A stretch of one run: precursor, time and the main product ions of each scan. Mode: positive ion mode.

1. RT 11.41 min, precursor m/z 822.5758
822.5779 : 1000; 685.4423 : 51; 805.3043 : 42; 819.8221 : 38; 805.0492 : 33; 667.7999 : 33; 819.5735 : 32; 667.4556 : 31; 805.5436 : 29; 686.4468 : 25; 820.0566 : 25; 820.3069 : 25; 820.5734 : 21; 820.8124 : 17; 226.9532 : 16; 668.1409 : 16; 525.3630 : 16; 467.3149 : 15; 668.4623 : 14; 819.6387 : 13; 808.5452 : 12; 380.2488 : 12

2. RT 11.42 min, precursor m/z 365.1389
365.1396 : 1000; 90.9783 : 320; 158.9669 : 170; 243.1001 : 75; 226.9515 : 67; 363.2164 : 25; 105.0325 : 24; 161.0207 : 24; 363.1835 : 22; 163.0758 : 18; 349.1993 : 17

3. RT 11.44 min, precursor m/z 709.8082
687.1438 : 1000; 686.8081 : 877; 687.4801 : 754; 365.1403 : 544; 667.4610 : 479; 667.7957 : 437; 707.4943 : 358; 687.8140 : 253; 668.1318 : 230; 686.1374 : 204; 686.4736 : 194; 366.1446 : 191; 688.1431 : 81; 668.4577 : 81; 706.7317 : 72; 668.8002 : 71; 399.2216 : 67; 688.4810 : 65; 706.4866 : 61; 707.7287 : 45; 706.1625 : 42; 693.2177 : 33

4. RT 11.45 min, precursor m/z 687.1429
687.1432 : 1000; 667.4615 : 180; 667.7949 : 167; 685.4410 : 134; 668.1293 : 99; 668.4645 : 37; 668.8000 : 10; 403.2461 : 8; 685.5438 : 7

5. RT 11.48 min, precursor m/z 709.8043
687.1425 : 1000; 686.8085 : 945; 687.4781 : 665; 687.8121 : 329; 365.1387 : 221; 707.4942 : 141; 688.1479 : 127; 667.7944 : 90; 686.4711 : 69; 366.1433 : 67; 667.4623 : 56; 688.4860 : 49; 668.1273 : 36; 686.1356 : 34; 706.9854 : 33

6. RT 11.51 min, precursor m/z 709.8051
687.1420 : 1000; 686.8083 : 805; 687.4781 : 601; 687.8108 : 317; 688.1453 : 130; 365.1375 : 105; 707.4949 : 76; 686.1362 : 43; 688.4827 : 38; 686.4664 : 34; 667.4557 : 31

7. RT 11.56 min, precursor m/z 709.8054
687.1426 : 1000; 686.8082 : 935; 687.4771 : 680; 687.8106 : 369; 688.1448 : 144; 365.1380 : 59; 688.4811 : 32; 707.4917 : 31

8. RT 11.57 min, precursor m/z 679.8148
365.1388 : 1000; 337.1064 : 458; 677.4629 : 329; 409.2698 : 318; 438.2915 : 312; 496.3333 : 257; 467.3125 : 247; 366.1422 : 235; 447.2949 : 195; 389.2548 : 191; 380.2502 : 182; 676.7944 : 172; 677.1245 : 168; 525.3535 : 144; 409.7719 : 139; 467.8121 : 135; 677.2205 : 127; 496.8342 : 126; 438.7913 : 124; 554.3779 : 118; 117.0920 : 112; 338.1117 : 109

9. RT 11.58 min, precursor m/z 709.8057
687.1420 : 1000; 686.8073 : 907; 687.4769 : 663; 687.8105 : 331; 688.1450 : 140; 365.1380 : 50; 707.4924 : 33; 688.4750 : 32

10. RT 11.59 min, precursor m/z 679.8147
365.1381 : 1000; 337.1075 : 414; 438.2904 : 348; 467.3102 : 321; 409.2702 : 290; 366.1418 : 264; 677.4653 : 253; 496.3331 : 252; 447.2951 : 233; 380.2480 : 229; 389.2539 : 179; 525.3542 : 176; 467.8158 : 176; 438.7944 : 166; 676.7959 : 163; 117.0921 : 144; 554.3756 : 135; 505.3382 : 132; 677.1305 : 122; 409.7718 : 116; 525.8582 : 116; 351.2284 : 115

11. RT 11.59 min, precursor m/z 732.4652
686.8087 : 1000; 687.1426 : 918; 687.4753 : 640; 730.4964 : 345; 730.1627 : 326; 687.8105 : 298; 730.8317 : 271; 688.1433 : 136; 226.9537 : 61; 688.4797 : 51; 729.8196 : 41; 706.4882 : 31

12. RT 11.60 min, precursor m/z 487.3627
487.3631 : 1000; 485.3545 : 46; 90.9789 : 35; 158.9629 : 34

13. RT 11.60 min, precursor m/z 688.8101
687.1416 : 1000; 686.8071 : 849

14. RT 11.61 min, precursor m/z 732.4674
687.1431 : 1000; 686.8090 : 935; 687.4777 : 720; 730.4963 : 378; 730.1646 : 367; 687.8096 : 297; 730.8314 : 266; 688.1489 : 136; 226.9540 : 47; 706.8230 : 44; 706.4893 : 36; 729.8309 : 31

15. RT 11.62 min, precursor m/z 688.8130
687.1420 : 1000; 686.8074 : 856

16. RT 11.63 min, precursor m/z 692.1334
688.4800 : 1000; 688.8141 : 444; 688.1445 : 379; 692.1353 : 170; 689.1472 : 136; 687.8113 : 128; 667.7939 : 119; 687.4799 : 101; 668.1356 : 67; 667.4627 : 54; 689.4835 : 54; 226.9524 : 45; 688.7314 : 40; 687.1412 : 39; 688.3854 : 31; 688.9788 : 31

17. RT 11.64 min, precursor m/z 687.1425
687.1423 : 1000; 686.8079 : 914; 687.4768 : 668; 686.4695 : 6

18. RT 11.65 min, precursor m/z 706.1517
686.8090 : 1000; 687.1431 : 978; 687.4775 : 582; 687.8124 : 244; 688.1469 : 83; 706.1537 : 79; 226.9537 : 46; 365.1396 : 41

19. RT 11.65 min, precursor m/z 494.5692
494.5706 : 1000; 492.4608 : 502; 158.9660 : 225; 90.9783 : 142; 226.9528 : 116; 492.5530 : 93; 492.3905 : 33; 270.3122 : 32; 242.2833 : 25; 452.4954 : 22

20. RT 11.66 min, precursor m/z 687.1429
687.1427 : 1000; 686.8083 : 927; 687.4772 : 678; 686.4709 : 6

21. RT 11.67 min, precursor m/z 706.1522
687.1430 : 1000; 686.8085 : 999; 687.4778 : 625; 687.8124 : 260; 706.1533 : 130; 688.1472 : 76; 226.9533 : 45; 365.1389 : 39

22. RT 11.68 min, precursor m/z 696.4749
696.4745 : 1000; 694.5697 : 71; 389.2535 : 71; 505.3362 : 63; 438.2918 : 62; 467.3148 : 60; 693.1318 : 60; 693.4848 : 55; 175.1323 : 55; 216.9254 : 55; 226.9547 : 54; 621.4235 : 53; 447.2965 : 50; 677.2186 : 47; 158.9654 : 45; 409.2740 : 44; 331.2089 : 43; 380.2478 : 43; 681.1318 : 40; 679.4677 : 38; 622.4322 : 36; 676.9681 : 36

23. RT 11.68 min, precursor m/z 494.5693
494.5695 : 1000; 492.4611 : 519; 158.9666 : 221; 226.9531 : 131; 90.9787 : 131; 492.5578 : 77; 242.2860 : 38; 492.3129 : 33; 491.4462 : 27; 452.4836 : 22; 492.2765 : 20

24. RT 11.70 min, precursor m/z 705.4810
687.1428 : 1000; 686.8084 : 906; 687.4771 : 541; 687.8121 : 193; 705.4841 : 115; 226.9532 : 76; 688.1487 : 58; 365.1400 : 52

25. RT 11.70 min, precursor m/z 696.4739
696.4747 : 1000; 679.4628 : 74; 693.4853 : 74; 505.3391 : 48; 447.2954 : 48; 692.8097 : 46; 226.9545 : 44; 680.7947 : 44; 681.1370 : 41; 389.2527 : 40; 677.2180 : 40; 409.2765 : 37; 694.5760 : 36; 693.5579 : 35; 438.2943 : 33; 380.2497 : 31; 467.3102 : 29; 621.4274 : 28; 692.9780 : 28; 380.7509 : 26; 681.4837 : 25; 563.3846 : 25

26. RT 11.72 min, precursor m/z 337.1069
337.1069 : 1000; 335.1842 : 191; 135.0044 : 28

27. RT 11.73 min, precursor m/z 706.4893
687.1420 : 1000; 686.8076 : 971; 687.4774 : 508; 706.4897 : 504; 687.8102 : 232; 688.1476 : 86; 365.1375 : 53; 226.9530 : 39

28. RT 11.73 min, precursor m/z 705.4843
687.1420 : 1000; 686.8079 : 903; 687.4757 : 519; 687.8136 : 190; 705.4822 : 161; 226.9530 : 80; 365.1392 : 58; 688.1468 : 53

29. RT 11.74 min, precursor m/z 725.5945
725.5936 : 1000; 706.1566 : 515; 706.4901 : 428; 706.8241 : 301; 687.1431 : 194; 686.8047 : 151; 705.8197 : 147; 705.4821 : 124; 687.4775 : 116; 707.1600 : 97; 687.8101 : 81; 723.9996 : 43; 722.4991 : 38; 722.2862 : 34; 707.4902 : 33; 713.7437 : 31; 722.0753 : 28; 713.4690 : 28; 707.7259 : 28; 723.5674 : 24; 685.4494 : 23; 688.1413 : 20

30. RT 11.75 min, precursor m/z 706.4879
687.1420 : 1000; 686.8073 : 908; 706.4894 : 850; 687.4770 : 516; 687.8110 : 230; 688.1457 : 76; 365.1365 : 62; 226.9529 : 47

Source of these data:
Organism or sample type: Homo sapiens
MS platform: impact
Study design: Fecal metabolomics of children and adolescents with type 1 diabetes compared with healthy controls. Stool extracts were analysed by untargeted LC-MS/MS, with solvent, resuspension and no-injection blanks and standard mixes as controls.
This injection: method: C18 reverse phase, positive ESI, Bruker Maxis Impact; clinical group: healthy; extract: methanol-water (1:1); material: feces
Title: SEED Grants - - Fecal
MassIVE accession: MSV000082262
